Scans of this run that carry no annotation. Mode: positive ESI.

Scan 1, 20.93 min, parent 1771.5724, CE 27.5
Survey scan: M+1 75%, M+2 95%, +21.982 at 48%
strong (>30%): 131.8259 158.1895 210.0439 213.7489 229.2248 301.4508 325.3481 599.5044 601.5201 603.5440 1029.3982 1096.7659 1113.2816

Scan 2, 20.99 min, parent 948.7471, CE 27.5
strong (>30%): 83.0856 91.9526 95.0857 216.9472 276.7238 489.9801 533.3662 880.7388

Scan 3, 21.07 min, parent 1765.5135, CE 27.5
strong (>30%): 577.5191 578.5255 579.5286 603.5382 604.5404 605.5422 905.7577
medium (5-30%): 135.1167 239.2355 265.2533 266.2569 335.1074 580.5319 606.5527 649.5164 881.7543 906.7633 907.7750 927.5005 931.7811 932.7742
weak (<5%): 124.4364 130.1778 151.1474 178.9944 304.5477

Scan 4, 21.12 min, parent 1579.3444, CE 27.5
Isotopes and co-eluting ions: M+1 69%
strong (>30%): 881.7598 882.7626
medium (5-30%): 577.5222 599.5024 600.5031 603.5353 625.5184 626.5238
weak (<5%): 265.2514 351.2313 578.5244 604.5392 720.5771 882.5864

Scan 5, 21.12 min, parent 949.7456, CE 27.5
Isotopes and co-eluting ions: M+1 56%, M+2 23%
strong (>30%): 881.7593
medium (5-30%): 91.9489 91.9552 97.9733 577.5189 599.5011 603.5350 625.5156
weak (<5%): 81.0703 96.0341 176.1430 289.8748 309.7870 331.9707 881.5910

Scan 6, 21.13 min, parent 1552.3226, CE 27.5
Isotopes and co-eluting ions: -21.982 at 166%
strong (>30%): 855.7443
medium (5-30%): 331.0851 373.3218 376.3007 577.5231 599.5028 604.5436 666.0756 675.0405 1033.0214 1274.5959
weak (<5%): 109.1011 188.5038

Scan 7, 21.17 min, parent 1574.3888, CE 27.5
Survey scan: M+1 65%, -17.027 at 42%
strong (>30%): 577.5204 578.5245 603.5402 604.5465
medium (5-30%): 109.1013 115.5536 138.9645 144.6878 165.7960 190.4129 265.2524 295.6125 330.1617 1088.9225

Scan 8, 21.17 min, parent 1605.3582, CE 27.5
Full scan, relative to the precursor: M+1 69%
strong (>30%): 625.5151 907.7749 908.7853
medium (5-30%): 116.6230 188.4063 193.9112 231.0747 251.8473 325.0439 671.5067 723.8731 1474.2926

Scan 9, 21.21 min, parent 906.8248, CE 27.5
strong (>30%): 67.0545 81.0702 83.0861 91.9519 95.0859 121.1018 123.1167 265.2534 435.0109 602.5237 604.5308 605.5427 606.5446 607.5479 637.1369 853.3417
medium (5-30%): 90.0135 109.1020 111.1177 119.0496 136.9440

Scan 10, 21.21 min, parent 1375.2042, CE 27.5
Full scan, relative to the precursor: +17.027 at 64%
strong (>30%): 122.9965 152.8601 369.3519 381.3526 1012.4976

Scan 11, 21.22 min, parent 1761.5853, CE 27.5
strong (>30%): 155.3661 157.7777 168.1910 214.1574 237.0912 273.8326 362.5464 409.6999 493.2181 528.8337 609.1150 789.0724 817.0121

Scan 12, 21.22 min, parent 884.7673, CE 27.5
strong (>30%): 63.9088 71.0859 91.9489 91.9539 111.9152 172.9086 182.1817 204.9550 454.5375 565.3183 706.4600 884.7622

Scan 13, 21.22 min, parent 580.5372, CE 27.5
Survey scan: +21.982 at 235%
strong (>30%): 57.0704 69.0701 71.0858 81.0704 83.0858 85.1015 88.9280 91.9520 95.0861 97.1014 109.1013 580.5375
medium (5-30%): 169.1726

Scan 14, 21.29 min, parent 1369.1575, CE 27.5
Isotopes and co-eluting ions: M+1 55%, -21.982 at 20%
strong (>30%): 327.2303 695.5759 696.5791
medium (5-30%): 328.2337 369.3529 370.3553
weak (<5%): 95.0861 109.1020 135.1178 147.1176 161.1333 175.1491 371.3607 372.3645

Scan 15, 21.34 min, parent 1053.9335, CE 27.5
strong (>30%): 184.0739
medium (5-30%): 86.0966 91.9506 840.1526
weak (<5%): 85.8676 508.4169 603.3604

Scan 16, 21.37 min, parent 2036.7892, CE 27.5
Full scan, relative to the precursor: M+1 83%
strong (>30%): 369.3525
medium (5-30%): 147.1172 161.1329 175.1486 243.2113 370.3558
weak (<5%): 149.1330 189.1646 203.1801 215.1798 217.1959 219.2110 229.1959 233.2267 247.2421 257.2266 259.2430 273.2584 287.2747

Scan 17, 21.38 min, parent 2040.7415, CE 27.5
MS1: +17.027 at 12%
strong (>30%): 327.2302 695.5762
medium (5-30%): 369.3528 696.5793
weak (<5%): 328.2319 370.3554

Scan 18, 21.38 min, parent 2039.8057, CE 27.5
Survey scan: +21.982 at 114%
strong (>30%): 369.3525 370.3560
medium (5-30%): 147.1174 149.1328 161.1329 175.1487 243.2124 257.2270 259.2422 371.3601 695.5789
weak (<5%): 148.1207 162.1362 163.1488 176.1514 189.1645 203.1803 205.1968 217.1953 219.2114 231.5137 233.2272 244.2152 247.2434 258.2330 287.2749 370.1834 575.0693 584.2202 960.3483 972.4899 1081.9822 1112.5731 1334.7944

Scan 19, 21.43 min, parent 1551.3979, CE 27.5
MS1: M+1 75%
strong (>30%): 198.1503 211.7553 228.3662 235.9552 298.0047 317.9356 449.0699 457.2548 579.5416 661.5015
medium (5-30%): 119.2594

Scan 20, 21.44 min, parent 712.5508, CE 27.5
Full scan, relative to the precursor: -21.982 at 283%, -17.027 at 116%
strong (>30%): 56.0095 91.9505 303.2322 395.9739 671.5803

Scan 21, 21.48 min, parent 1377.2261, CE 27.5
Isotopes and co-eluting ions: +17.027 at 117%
strong (>30%): 149.8781 332.2628 435.4189 590.1195 729.6501 825.2871 1075.5513 1374.0216

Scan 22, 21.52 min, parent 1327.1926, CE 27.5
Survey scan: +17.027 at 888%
strong (>30%): 91.9535 369.3528 784.4199 877.5018
medium (5-30%): 93.9345 564.5172 565.2820

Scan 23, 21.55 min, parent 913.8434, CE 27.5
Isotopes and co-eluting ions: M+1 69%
strong (>30%): 71.0858 85.1014 91.9515 93.9664 109.1013 279.3238 895.2711

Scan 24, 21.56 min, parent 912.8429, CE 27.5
strong (>30%): 71.0861 85.1018 88.0850 91.9514 116.0649 362.7962 468.7404 577.8040 591.5723 617.2370 901.5613
medium (5-30%): 128.1720

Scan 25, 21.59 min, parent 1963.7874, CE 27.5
strong (>30%): 369.3527
medium (5-30%): 135.1172 147.1173 161.1329 175.1487 243.2113 370.3557
weak (<5%): 149.1329 189.1644 203.1800 215.1800 229.1957 233.2269 247.2425 257.2269 259.2429 273.2582 287.2740

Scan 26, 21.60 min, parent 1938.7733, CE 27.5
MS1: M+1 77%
strong (>30%): 369.3525
medium (5-30%): 135.1172 147.1172 161.1329 175.1485 243.2113 370.3556
weak (<5%): 133.1017 149.1330 189.1640 203.1801 215.1802 217.1955 229.1956 233.2268 247.2430 257.2267 259.2426 273.2593 287.2739

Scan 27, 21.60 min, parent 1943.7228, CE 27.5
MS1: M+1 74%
strong (>30%): 303.2305 671.5757
medium (5-30%): 369.3545 370.3569 671.6873 672.5813
weak (<5%): 135.1176 189.0397 371.3614 422.2602 645.5635 653.5204 697.6024 913.6893 998.4719 1431.5128 1443.1864

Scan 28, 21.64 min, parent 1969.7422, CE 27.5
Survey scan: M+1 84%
strong (>30%): 303.2302 671.5762
medium (5-30%): 369.3523 370.3557 672.5791
weak (<5%): 304.2330 371.3606

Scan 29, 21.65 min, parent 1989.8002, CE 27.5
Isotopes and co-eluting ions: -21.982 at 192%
strong (>30%): 369.3524
medium (5-30%): 147.1174 161.1331 175.1483 243.2114 370.3562
weak (<5%): 149.1324 189.1644 203.1795 215.1795 219.2116 229.1958 233.2272 257.2269 259.2435 273.2601 287.2737 1019.8451 1710.5997

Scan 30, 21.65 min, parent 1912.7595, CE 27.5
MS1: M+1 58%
strong (>30%): 369.3527
medium (5-30%): 135.1169 147.1169 161.1325 175.1495 233.2270 243.2117 370.3556
weak (<5%): 133.1009 149.1325 165.1646 189.1629 203.1788 215.1806 217.1962 257.2271 259.2429 287.2746 570.2916 706.8157 756.7565

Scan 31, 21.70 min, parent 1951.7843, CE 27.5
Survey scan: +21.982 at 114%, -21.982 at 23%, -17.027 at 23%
strong (>30%): 369.3522
medium (5-30%): 135.1165 147.1169 161.1320 175.1490 215.1792 243.2117 287.2744 535.3298 688.9536 954.4847 1042.4323 1778.4618
weak (<5%): 140.0323 149.1329 189.1623 203.1795 259.2423

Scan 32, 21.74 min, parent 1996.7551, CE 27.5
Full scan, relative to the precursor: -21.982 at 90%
strong (>30%): 303.2290 369.3545 397.3837 398.3874 671.5759 695.5773
medium (5-30%): 147.1167 149.1333 161.1325 212.3536 222.1652 321.7835 327.2311 329.5799 345.0370 370.3562 377.7769 421.3985 672.5821 696.5758 697.5976 699.6104 958.0882 975.0236 1414.7085 1592.7178

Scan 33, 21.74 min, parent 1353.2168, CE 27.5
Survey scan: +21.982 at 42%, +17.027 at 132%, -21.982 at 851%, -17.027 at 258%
strong (>30%): 346.4173 369.3533 383.3654 412.2365 786.2337

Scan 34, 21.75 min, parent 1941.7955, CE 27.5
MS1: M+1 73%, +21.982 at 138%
strong (>30%): 369.3513 370.3569
medium (5-30%): 135.1165 147.1165 149.1336 161.1331 283.0907 331.5970 383.3697 397.3828 666.7180 1801.2202

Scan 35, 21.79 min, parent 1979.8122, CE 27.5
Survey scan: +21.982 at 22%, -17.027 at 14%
strong (>30%): 303.2286 369.3526 370.3563 671.5768 672.5804
medium (5-30%): 147.1166 161.1324 175.1478 203.1809 247.2413 257.2268 312.2893 371.3622 397.3839 673.5907 680.6376
weak (<5%): 136.1192 149.1329 151.8486 163.1477 165.1637 173.2996 177.1644 189.1642 215.1805 219.2095 229.1941 233.2285 243.2110 259.2422 261.2583 327.8951 338.5713 372.3687

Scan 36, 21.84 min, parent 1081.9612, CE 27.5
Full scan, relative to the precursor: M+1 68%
strong (>30%): 91.9501 184.0739
medium (5-30%): 86.0968 117.1502 313.2165 394.4866 471.1750 529.9714

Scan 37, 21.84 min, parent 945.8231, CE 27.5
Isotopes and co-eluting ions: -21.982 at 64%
strong (>30%): 91.9503 945.8185
medium (5-30%): 81.0708 132.8541 136.8211 520.2418 559.3141 912.2559

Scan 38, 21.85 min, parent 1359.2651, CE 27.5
strong (>30%): 109.1018 149.1324 187.0699 258.2718 292.0635 369.3520 477.2378 1264.1255

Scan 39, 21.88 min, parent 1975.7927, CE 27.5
strong (>30%): 305.2458 369.3526 673.5914
medium (5-30%): 147.1173 161.1331 370.3559 371.3590 674.5953
weak (<5%): 149.1332 175.1485 189.1641 215.1796 233.2273 243.2110 259.2427 287.2734 306.2487

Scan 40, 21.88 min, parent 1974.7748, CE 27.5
strong (>30%): 369.3525 370.3559 371.3590 673.5914
medium (5-30%): 147.1172 148.1204 149.1331 161.1329 162.1365 175.1487 189.1643 243.2109 305.2458 372.3624
weak (<5%): 136.1201 150.1359 176.1518 179.1797 201.1643 203.1805 204.1833 215.1794 216.1830 219.2102 229.1954 233.2269 234.2298 244.2151 247.2425 257.2267 258.2309 259.2428 260.2462 273.2582 287.2746 288.2785

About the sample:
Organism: Mus musculus
Instrument: Thermo Q Exactive Orbitrap
Material: blood plasma
Medium: high-fat diet
Treatment: dimethyl fumarate
This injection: sample source: Plasma; chromatography: Reversed phase; Thermo Acclaim C30 (150 x 2.1mm,3um); diet: HFD
Data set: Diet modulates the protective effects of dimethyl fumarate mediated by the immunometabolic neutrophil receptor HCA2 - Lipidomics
